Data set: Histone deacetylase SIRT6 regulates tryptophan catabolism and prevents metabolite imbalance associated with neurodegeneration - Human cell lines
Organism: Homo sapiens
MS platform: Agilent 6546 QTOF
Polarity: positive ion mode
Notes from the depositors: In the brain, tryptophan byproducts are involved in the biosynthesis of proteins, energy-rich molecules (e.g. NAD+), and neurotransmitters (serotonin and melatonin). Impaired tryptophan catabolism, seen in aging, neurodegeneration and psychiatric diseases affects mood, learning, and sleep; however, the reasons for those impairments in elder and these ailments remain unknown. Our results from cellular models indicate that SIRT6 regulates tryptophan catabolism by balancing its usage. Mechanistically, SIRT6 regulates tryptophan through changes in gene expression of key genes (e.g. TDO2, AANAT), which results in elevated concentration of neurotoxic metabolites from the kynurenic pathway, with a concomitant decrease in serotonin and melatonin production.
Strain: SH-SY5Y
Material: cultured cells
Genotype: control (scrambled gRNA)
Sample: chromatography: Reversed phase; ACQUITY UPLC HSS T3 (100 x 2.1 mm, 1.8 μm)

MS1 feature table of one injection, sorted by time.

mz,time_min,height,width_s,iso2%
389.113,10.08,3.6e4,6,-
326.177,10.12,8.2e4,14,-
455.117,10.12,5.4e4,5,-
223.141,10.14,5.9e4,5,-
201.159,10.14,4.4e4,5,-
207.543,10.21,9.5e4,6,-
466.199,10.21,7.3e4,10,-
354.078,10.21,5.9e4,5,-
452.184,10.21,4.3e4,5,-
424.152,10.21,4.1e4,5,-
228.056,10.21,4.0e4,5,-
217.527,10.21,3.7e4,5,-
236.042,10.21,2.7e4,5,-
481.174,10.21,2.3e4,5,-
454.161,10.21,1.6e4,6,-
735.148,10.23,9.3e4,6,-
216.529,10.23,8.6e4,6,-
474.166,10.23,6.5e4,8,-
456.179,10.23,5.8e4,6,-
220.067,10.23,4.9e4,5,-
410.137,10.23,1.7e4,5,-
895.010,10.23,1.5e4,8,-
437.028,10.25,4.3e4,9,-
415.045,10.25,1.2e4,6,-
169.122,10.27,2.0e4,21,-
494.986,10.27,1.6e4,9,-
191.104,10.29,6.9e4,19,-
360.273,10.31,5.1e4,6,-
550.160,10.33,8.3e4,5,-
687.213,10.33,2.8e4,11,-
296.146,10.35,5.6e4,5,-
193.119,10.35,5.5e4,6,-
383.250,10.37,5.4e4,5,-
226.180,10.37,5.2e4,5,-
289.248,10.37,3.6e4,5,-
255.083,10.37,3.4e4,5,-
500.183,10.37,2.8e4,8,-
171.137,10.37,1.8e4,6,-
200.237,10.39,2.0e4,5,-
301.198,10.39,1.4e4,9,-
233.114,10.39,1.2e4,6,-
316.247,10.41,7.3e4,5,-
471.182,10.43,2.5e4,5,-
164.107,10.52,1.8e4,5,-
246.152,10.54,7.0e4,6,-
687.213,10.56,4.8e4,6,-
151.111,10.56,1.8e4,8,-
285.130,10.58,4.2e4,5,-
916.732,10.58,2.8e4,125,-
312.232,10.60,1.7e4,5,-
222.146,10.62,2.9e4,5,-
251.161,10.62,1.9e4,14,-
213.146,10.64,5.5e4,6,-
185.164,10.64,3.0e4,5,-
173.164,10.66,3.4e4,6,-
395.615,10.69,9.0e4,6,-
235.130,10.69,3.7e4,9,-
327.213,10.69,1.5e4,6,-
917.067,10.71,3.1e4,119,-
506.171,10.71,2.2e4,5,-
917.402,10.71,2.1e4,115,-
205.119,10.71,1.9e4,5,-
299.305,10.71,1.8e4,5,-
875.395,10.71,1.5e4,94,-
373.219,10.71,1.3e4,8,-
258.206,10.71,1.2e4,8,-
302.114,10.73,3.8e4,4,-
257.172,10.73,3.1e4,8,-
213.102,10.75,2.3e4,5,-
301.198,10.75,2.2e4,14,-
764.013,10.75,1.6e4,127,-
345.224,10.77,1.5e4,13,-
274.273,10.79,7.8e4,5,-
236.221,10.81,2.0e4,5,-
59.049,10.81,2.0e4,8,-
230.247,10.83,4.2e4,5,-
457.130,10.85,7.1e4,5,-
406.202,10.85,3.1e4,6,-
342.263,10.85,1.8e4,5,-
917.736,10.85,1.5e4,110,-
158.154,10.87,9.3e4,5,-
290.268,10.87,9.2e4,5,-
759.018,10.87,1.4e4,120,-
237.157,10.89,3.8e4,5,-
215.175,10.89,2.7e4,5,-
876.064,10.89,1.5e4,93,-
763.345,10.92,2.2e4,122,-
688.052,10.92,1.2e4,114,-
316.284,10.94,1.8e4,5,-
213.109,10.94,1.6e4,6,-
163.111,10.94,1.4e4,5,-
210.185,10.94,1.3e4,9,-
643.223,10.96,2.0e4,8,-
205.119,11.00,2.0e4,5,-
925.741,11.02,1.2e4,107,-
302.304,11.04,9.1e4,6,-
346.331,11.04,5.2e4,5,-
151.111,11.04,2.0e4,9,-
255.158,11.04,1.5e4,9,-
61.039,11.06,7.8e4,489,-
